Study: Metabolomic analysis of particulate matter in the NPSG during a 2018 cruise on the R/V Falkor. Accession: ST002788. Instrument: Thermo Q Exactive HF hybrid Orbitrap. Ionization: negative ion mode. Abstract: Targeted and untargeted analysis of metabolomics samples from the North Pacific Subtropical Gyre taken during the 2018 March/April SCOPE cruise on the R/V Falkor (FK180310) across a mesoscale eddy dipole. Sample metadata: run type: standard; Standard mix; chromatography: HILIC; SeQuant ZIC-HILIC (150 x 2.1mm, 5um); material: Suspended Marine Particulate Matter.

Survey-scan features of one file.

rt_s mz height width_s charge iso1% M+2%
383 144.056 1.4e5 6 - - -
383 60.979 1.3e5 24 - - -
384 275.114 1.6e5 39 - - -
384 315.145 7.9e4 13 - - -
385 137.035 9.8e4 8 - - -
386 199.097 8.2e4 11 - - -
387 60.957 2.6e5 50 - - -
387 61.036 1.5e5 8 - - -
387 80.011 1.3e5 10 - - -
387 256.236 1.3e5 24 - - -
387 119.034 8.1e4 10 - - -
388 220.179 1.0e5 11 - - -
388 111.044 7.5e4 8 - - -
389 60.870 5.0e5 13 - - -
389 227.129 8.7e4 5 - - -
390 129.055 3.1e5 163 - - -
390 97.040 9.1e4 6 - - -
391 95.979 4.5e5 184 - - -
391 305.125 7.5e4 6 - - -
392 185.154 9.7e4 13 - - -
392 235.082 7.1e4 8 - - -
393 167.018 1.4e5 23 - - -
393 263.114 8.7e4 6 - - -
394 61.008 1.3e5 15 - - -
394 116.024 9.7e4 13 - - -
395 77.968 1.2e5 7 - - -
395 137.035 1.1e5 11 - - -
395 229.108 9.9e4 12 - - -
395 96.984 8.6e4 12 - - -
396 60.967 5.0e5 8 - - -
396 178.071 3.5e5 14 - - -
396 116.071 3.3e5 15 - - -
396 61.010 1.4e5 25 - - -
396 136.076 1.0e5 4 - - -
396 239.140 9.9e4 10 - - -
396 287.114 7.9e4 19 - - -
397 60.870 5.3e5 5 - - -
397 93.008 1.3e5 11 - - -
397 113.060 9.9e4 12 - - -
397 728.154 9.8e4 10 - - -
